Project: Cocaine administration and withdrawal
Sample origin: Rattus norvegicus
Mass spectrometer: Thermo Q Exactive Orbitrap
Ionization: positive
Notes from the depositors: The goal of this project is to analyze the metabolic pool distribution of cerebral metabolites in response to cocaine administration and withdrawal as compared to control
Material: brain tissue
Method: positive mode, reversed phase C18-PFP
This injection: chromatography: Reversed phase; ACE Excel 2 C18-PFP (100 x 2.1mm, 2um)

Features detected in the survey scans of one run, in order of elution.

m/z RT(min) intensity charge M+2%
132.2 0.68 3.9e5 - -
307.0 0.68 2.1e5 1 -
198.1 0.68 1.2e6 1 -
334.8 0.68 3.8e5 1 -
327.7 0.69 2.4e5 - -
166.1 0.69 1.7e6 1 7
121.2 0.69 6.4e5 - -
169.2 0.69 5.1e5 - -
170.1 0.69 4.8e5 1 4
349.9 0.69 2.5e5 1 17
357.0 0.69 2.2e5 - -
248.1 0.69 1.6e5 1 9
205.2 0.70 3.4e5 - -
309.1 0.70 2.6e5 - -
202.0 0.70 2.1e5 - -
465.7 0.70 1.7e5 1 7
241.1 0.70 1.6e5 1 -
194.9 0.70 1.5e5 - -
188.0 0.70 1.5e5 - -
472.7 0.70 1.5e5 1 -
286.0 0.71 1.2e6 1 -
278.9 0.71 9.6e5 1 3
285.2 0.71 2.6e5 - -
146.2 0.72 5.0e5 - -
538.6 0.72 2.0e5 1 -
335.1 0.72 1.9e5 - -
529.8 0.72 1.4e5 1 -
191.0 0.72 1.3e6 1 2
440.8 0.72 1.0e6 1 4
99.1 0.72 3.6e5 - -
360.0 0.72 2.5e5 1 -
153.2 0.72 2.2e5 - -
310.2 0.72 1.6e5 1 -
282.2 0.72 1.5e5 - -
104.2 0.73 1.5e6 1 -
124.9 0.73 1.3e6 1 23
782.7 0.73 8.2e5 1 7
684.9 0.73 7.0e5 1 8
173.1 0.73 3.3e5 - -
131.1 0.73 2.5e5 - -
325.0 0.73 2.3e5 1 -
175.2 0.73 1.6e5 - -
684.2 0.73 1.4e5 - -
701.8 0.73 1.4e5 1 7
93.1 0.74 1.1e7 1 1
111.0 0.74 1.1e6 1 -
185.0 0.74 8.3e5 - -
110.3 0.74 8.0e5 - -
203.2 0.74 5.4e5 1 -
514.9 0.74 2.4e5 1 6
342.9 0.74 2.0e5 - -
116.1 0.75 2.1e7 1 -
231.0 0.75 4.3e5 1 4
207.7 0.75 3.4e5 1 -
162.2 0.75 2.5e5 - -
222.1 0.75 2.1e5 - -
124.3 0.75 2.1e5 - -
457.9 0.75 1.7e5 1 -
602.8 0.77 1.7e5 - -
190.1 0.77 1.3e5 - -
352.9 0.79 2.0e5 1 7
118.2 0.79 1.9e5 - -
198.1 0.79 1.4e5 - -
508.8 0.80 8.8e5 1 4
525.6 0.80 2.9e5 1 6
606.7 0.80 1.5e5 1 5
272.0 0.81 7.5e5 1 3
758.7 0.81 5.4e5 1 9
175.2 0.83 2.0e6 1 1
504.7 0.83 5.3e5 1 8
486.8 0.83 5.3e5 1 5
203.1 0.83 2.0e5 - -
522.0 0.84 7.8e5 1 -
255.0 0.85 2.4e6 1 2
150.1 0.88 1.1e6 1 -
198.1 0.88 1.4e5 - -
666.8 0.89 1.2e6 1 7
683.9 0.90 6.8e5 1 9
666.1 0.90 1.7e5 - -
278.1 0.91 7.7e5 1 4
160.2 0.91 4.5e5 1 -
416.8 0.93 2.4e5 1 4
434.0 0.93 2.4e5 1 7
136.1 0.93 2.1e5 1 -
141.2 0.94 2.0e5 1 -
666.8 0.95 7.5e5 1 9
683.9 0.95 4.7e5 1 8
174.1 0.95 1.5e5 - -
154.1 0.95 1.5e5 - -
784.0 0.96 7.3e5 1 9
118.1 0.98 2.6e7 1 1
234.9 0.98 1.0e6 1 2
209.8 0.98 3.1e5 1 -
234.2 0.98 1.9e5 - -
360.2 0.98 1.5e5 1 -
146.1 0.98 9.7e5 1 -
244.0 0.98 5.6e5 1 -
486.9 0.98 1.4e5 1 -
311.9 1.00 1.6e5 1 -
130.2 1.03 2.4e5 - -
189.2 1.04 2.7e5 1 -
828.8 1.06 1.2e6 1 11
846.0 1.06 5.4e5 1 16
828.2 1.06 2.6e5 - -
256.2 1.08 1.8e5 1 -
170.1 1.09 8.5e6 1 1
998.0 1.09 3.5e5 1 -
338.8 1.09 1.6e5 1 -
130.2 1.11 5.5e5 1 -
996.4 1.11 1.3e5 1 -
169.1 1.11 1.4e6 - -
336.9 1.11 5.9e5 1 -
185.1 1.11 1.7e5 - -
124.1 1.12 1.5e6 - -
504.5 1.12 3.7e5 1 3
672.4 1.12 3.7e5 1 6
176.1 1.12 1.4e5 - -
488.2 1.13 1.4e5 - -
992.6 1.13 1.4e5 1 16
153.1 1.13 2.3e7 1 4
304.7 1.13 1.7e5 - -
150.1 1.14 3.8e6 1 -
198.1 1.14 2.9e5 1 -
990.9 1.15 4.7e5 1 -
280.1 1.16 4.2e6 1 7
123.1 1.16 3.4e5 - -
230.2 1.16 2.4e5 1 -
149.0 1.16 2.3e5 - -
114.2 1.16 9.5e5 1 -
137.1 1.16 6.8e5 1 -
166.1 1.16 2.4e5 - -
657.9 1.22 1.9e5 1 4
658.2 1.23 3.6e5 - -
666.6 1.23 1.7e5 1 -
748.0 1.24 3.2e5 - -
739.7 1.24 2.1e5 - -
739.0 1.25 4.3e5 1 -
316.2 1.25 2.8e5 - -
747.4 1.25 2.0e5 - -
756.3 1.25 1.3e5 1 24
829.3 1.25 2.1e5 - -
820.0 1.26 5.5e5 1 -
828.6 1.26 4.6e5 - -
910.2 1.26 1.9e5 1 -
837.3 1.26 1.8e5 1 13
909.5 1.26 1.7e5 - -
901.0 1.27 4.1e5 - -
202.2 1.27 2.6e5 1 11
990.9 1.28 2.2e5 - -
124.2 1.29 6.2e5 - -
153.1 1.29 5.9e5 1 -
138.9 1.29 3.9e5 1 -
107.1 1.29 3.7e5 1 -
259.1 1.29 3.6e5 1 -
982.2 1.29 3.2e5 1 -
312.1 1.29 2.7e5 1 7
330.7 1.29 2.5e5 - -
332.0 1.29 1.9e5 1 -
391.0 1.29 1.6e5 1 11
221.2 1.29 1.4e5 - -
225.1 1.30 5.5e6 1 2
241.1 1.30 3.5e5 1 -
130.1 1.30 7.5e5 1 -
348.1 1.30 3.0e5 1 3
353.7 1.30 2.6e5 1 -
223.2 1.30 2.6e5 - -
162.0 1.30 2.2e5 - -
288.8 1.30 1.5e5 - -
147.0 1.31 2.2e5 - -
233.2 1.33 4.1e5 1 -
374.1 1.33 2.4e5 - -
186.2 1.34 6.4e6 1 1
429.8 1.34 9.3e5 1 6
488.7 1.34 5.9e5 1 4
429.0 1.34 2.5e5 - -
375.0 1.34 1.8e5 - -
182.2 1.35 4.5e5 1 -
674.1 1.35 1.9e5 - -
190.1 1.35 1.7e5 - -
245.1 1.35 1.5e6 1 -
326.2 1.35 2.0e5 1 6
118.2 1.37 4.4e5 - -
196.1 1.37 6.8e5 1 -
255.5 1.37 1.5e5 - -
174.2 1.38 1.4e5 - -
119.1 1.39 7.5e5 1 3
136.1 1.39 4.7e5 1 -
238.1 1.39 1.1e6 1 -
150.9 1.39 2.6e5 - -
245.2 1.39 2.5e5 - -
181.1 1.40 2.3e5 - -
145.2 1.40 1.5e5 - -
386.0 1.41 3.5e5 1 9
164.2 1.41 1.8e5 1 -
260.2 1.41 1.3e5 1 -
152.1 1.44 2.6e5 - -
135.1 1.44 2.5e5 - -
268.1 1.44 1.9e5 1 -
312.7 1.45 3.2e5 - -
468.4 1.45 3.0e5 1 -
